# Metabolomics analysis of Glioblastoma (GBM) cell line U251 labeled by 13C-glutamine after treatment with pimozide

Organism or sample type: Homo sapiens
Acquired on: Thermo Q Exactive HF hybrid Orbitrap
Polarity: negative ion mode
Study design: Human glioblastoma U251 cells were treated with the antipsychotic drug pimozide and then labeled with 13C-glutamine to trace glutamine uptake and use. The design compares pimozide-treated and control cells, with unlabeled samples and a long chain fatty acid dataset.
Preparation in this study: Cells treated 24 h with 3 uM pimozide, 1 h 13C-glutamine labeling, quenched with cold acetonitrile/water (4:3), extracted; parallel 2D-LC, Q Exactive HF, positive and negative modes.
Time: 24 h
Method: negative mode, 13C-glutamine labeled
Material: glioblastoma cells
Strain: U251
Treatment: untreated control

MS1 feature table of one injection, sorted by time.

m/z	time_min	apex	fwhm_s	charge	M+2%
204.791	5.65	2.1e5	3	-	-
324.921	5.65	2.0e5	3	-	-
359.783	5.65	1.7e5	3	-	-
197.818	5.65	1.7e5	3	-	-
257.733	5.65	7.2e5	3	-	-
206.789	5.65	2.8e5	3	-	-
343.721	5.65	2.5e5	2	-	-
252.884	5.65	1.7e5	4	-	-
176.904	5.65	1.6e5	3	-	-
259.731	5.65	6.9e5	3	-	-
178.844	5.65	5.6e5	3	-	-
301.683	5.65	3.5e5	2	-	-
222.765	5.65	3.2e5	3	-	-
224.763	5.65	2.5e5	3	-	-
199.816	5.65	2.3e5	3	-	-
305.679	5.65	2.0e5	2	-	-
241.757	5.65	1.9e5	2	-	-
227.970	5.66	6.3e5	4	-	-
215.781	5.66	4.4e5	5	-	-
225.972	5.67	6.2e5	4	-	-
211.786	5.67	3.2e5	5	-	-
180.813	5.67	2.1e5	5	-	-
213.784	5.67	6.3e5	5	-	-
176.817	5.67	2.6e5	5	-	-
116.035	5.70	3.8e5	11	-	-
201.957	5.70	1.7e5	6	-	-
245.971	5.71	3.2e5	7	1	-
121.029	5.71	2.1e5	73	-	-
287.982	5.71	1.9e5	4	-	-
148.033	5.71	3.5e5	7	-	-
218.962	5.71	1.7e5	59	1	-
152.047	5.71	6.3e5	7	-	-
276.054	5.71	2.3e5	6	-	-
129.019	5.72	1.1e6	8	1	-
165.019	5.72	3.8e5	35	-	-
131.035	5.72	2.3e5	9	-	-
267.073	5.72	5.9e5	3	1	-
98.025	5.72	2.3e5	12	-	-
167.837	5.74	9.9e5	5	-	-
173.829	5.74	1.7e5	5	-	-
171.832	5.74	6.9e5	5	-	-
169.834	5.75	1.4e6	5	-	-
158.020	5.76	1.8e5	4	-	-
155.010	5.76	1.2e6	4	1	-
94.981	5.76	5.5e5	3	-	-
111.020	5.76	7.9e5	4	1	7
114.030	5.76	4.6e5	4	-	-
159.023	5.76	7.5e5	4	-	-
228.980	5.79	3.5e5	11	1	6
195.013	5.80	1.5e5	9	-	-
232.059	5.81	1.1e6	3	1	-
324.913	5.81	6.7e5	3	1	74
187.072	5.81	5.8e5	7	-	-
147.044	5.81	5.3e5	3	-	-
260.059	5.81	3.4e5	3	1	-
262.962	5.81	3.4e5	5	-	-
302.966	5.81	2.8e5	3	1	70
248.033	5.81	1.7e5	2	-	-
267.016	5.81	1.6e5	4	-	-
227.985	5.81	1.6e5	7	-	-
226.985	5.81	1.4e6	9	-	-
269.054	5.81	1.1e6	2	1	29
162.023	5.81	5.0e5	9	1	-
176.056	5.81	4.9e5	3	-	-
244.005	5.81	4.2e5	3	1	39
207.049	5.81	2.6e5	3	-	-
222.030	5.81	2.1e5	3	-	-
144.978	5.81	2.0e5	59	-	-
195.033	5.81	2.4e5	4	-	-
328.907	5.81	1.8e5	2	-	-
167.018	5.83	5.4e5	24	-	-
159.030	5.84	2.9e5	9	-	-
207.836	5.86	1.7e5	4	-	-
327.859	5.86	1.7e5	4	-	-
203.799	5.87	3.5e5	5	-	-
174.840	5.87	1.3e6	4	-	-
258.818	5.87	1.2e6	6	-	-
198.808	5.87	9.6e5	5	-	-
261.812	5.87	8.8e5	5	-	-
196.811	5.87	8.1e5	5	-	-
181.838	5.87	6.0e5	4	-	-
183.834	5.87	1.9e5	3	-	-
567.915	5.87	1.5e5	75	-	-
172.843	5.87	1.3e6	4	-	-
256.822	5.87	1.2e6	6	-	-
169.834	5.87	7.4e5	3	-	-
179.841	5.87	7.1e5	4	-	-
157.037	5.87	6.8e5	3	-	-
167.837	5.87	5.2e5	3	-	-
232.853	5.87	4.9e5	4	-	-
176.837	5.87	4.4e5	4	-	-
260.815	5.87	3.9e5	5	-	-
317.830	5.87	3.4e5	4	-	-
234.850	5.87	3.3e5	4	-	-
175.840	5.87	1.6e5	3	-	-
205.840	5.87	1.5e5	4	-	-
171.832	5.87	3.8e5	3	-	-
182.871	5.87	1.7e5	3	-	-
253.827	5.88	1.0e6	6	-	-
219.077	5.89	1.9e5	9	-	-
243.062	5.91	4.1e5	3	-	-
176.056	5.92	2.8e5	4	-	-
92.928	5.93	4.5e5	9	-	-
198.075	5.93	5.6e5	3	-	-
290.928	5.93	5.6e5	2	1	89
207.049	5.93	3.9e5	3	-	-
226.075	5.93	2.1e5	3	-	-
244.005	5.93	2.0e5	4	-	-
188.056	5.93	1.7e5	12	-	-
233.048	5.93	1.6e5	73	-	-
297.823	5.93	1.6e5	3	-	-
189.039	5.93	7.1e5	4	1	-
302.966	5.93	4.3e5	3	1	-
294.922	5.93	1.7e5	2	-	-
187.043	5.93	4.8e5	52	-	-
267.016	5.93	2.5e5	4	-	-
335.796	5.93	1.8e5	4	-	-
195.013	5.93	1.9e5	4	-	-
178.054	5.94	2.3e5	11	-	-
455.124	5.95	2.0e5	4	1	-
174.839	5.97	2.9e5	3	-	-
172.843	5.97	3.2e5	3	-	-
334.882	5.98	1.7e5	6	-	-
232.854	5.98	3.3e5	4	-	-
336.879	5.98	1.6e5	7	-	-
219.845	5.98	7.5e5	5	-	-
221.842	5.98	4.9e5	5	-	-
234.851	5.98	2.4e5	4	-	-
181.838	5.98	2.3e5	4	-	-
369.860	5.98	1.6e5	6	-	-
167.837	5.98	4.5e5	3	-	-
171.832	5.98	3.1e5	3	-	-
169.834	5.99	6.3e5	3	-	-
315.833	5.99	6.0e5	5	1	81
179.841	5.99	2.5e5	4	-	-
118.924	5.99	2.8e5	5	1	-
319.826	6.00	1.6e5	4	-	-
98.972	6.00	4.1e5	59	-	-
299.070	6.00	1.7e5	3	-	-
271.069	6.01	4.0e5	3	-	-
204.086	6.02	6.4e5	3	-	-
175.025	6.02	3.0e5	8	-	-
171.009	6.02	1.9e5	10	-	-
228.980	6.03	4.1e5	11	1	-
169.014	6.03	2.9e5	13	-	-
192.034	6.04	1.5e6	6	1	7
231.931	6.04	1.0e6	12	-	-
209.045	6.04	3.2e5	7	-	-
166.051	6.04	1.8e5	9	-	-
222.100	6.04	1.7e5	6	-	-
187.942	6.05	1.9e5	12	-	-
115.040	6.05	1.6e5	20	-	-
105.019	6.05	1.6e5	12	-	-
189.039	6.06	7.3e5	4	-	-
292.925	6.06	3.4e5	3	-	-
267.016	6.06	2.3e5	4	1	-
269.054	6.06	3.8e5	3	1	-
304.962	6.06	2.5e5	6	1	-
227.985	6.06	2.1e5	12	-	-
167.018	6.06	7.0e5	6	-	-
61.988	6.06	7.0e5	21	-	-
198.075	6.06	5.9e5	3	1	-
193.017	6.06	4.7e5	61	-	-
207.049	6.06	3.7e5	4	1	-
226.075	6.06	2.4e5	3	-	-
290.928	6.06	3.5e5	3	1	-
297.823	6.06	1.5e5	4	-	-
333.799	6.07	1.7e5	4	-	-
165.019	6.07	3.6e5	11	-	-
142.982	6.07	2.8e5	14	-	-
155.002	6.09	2.8e5	46	-	-
127.001	6.10	5.9e5	62	-	-
232.853	6.10	2.8e5	3	-	-
234.850	6.11	2.3e5	3	-	-
261.812	6.11	8.0e5	4	-	-
258.056	6.12	5.6e5	6	-	-
257.063	6.12	1.7e5	5	-	-
104.954	6.12	2.0e5	6	-	-
151.061	6.13	3.6e5	5	-	-
183.834	6.13	3.4e5	6	-	-
182.871	6.13	2.4e5	3	-	-
132.012	6.14	8.8e5	4	-	-
197.067	6.14	2.1e5	3	-	-
181.837	6.14	1.0e6	6	-	-
179.841	6.16	1.2e6	6	-	-
202.802	6.16	3.1e5	8	-	-
203.799	6.16	9.1e5	11	-	-
189.035	6.16	7.2e5	4	-	-
222.100	6.16	1.8e5	3	-	-
161.045	6.16	1.5e5	1	-	-
209.834	6.16	2.0e5	4	-	-
207.836	6.17	6.1e5	5	-	-
205.840	6.17	6.6e5	5	-	-
282.084	6.17	1.3e6	4	-	-
200.805	6.18	1.2e6	11	-	-
173.843	6.18	6.0e5	10	-	-
119.017	6.18	3.0e5	5	-	-
165.019	6.18	2.5e5	4	-	-
80.975	6.18	2.3e5	4	-	-
125.873	6.18	2.1e5	2	-	-
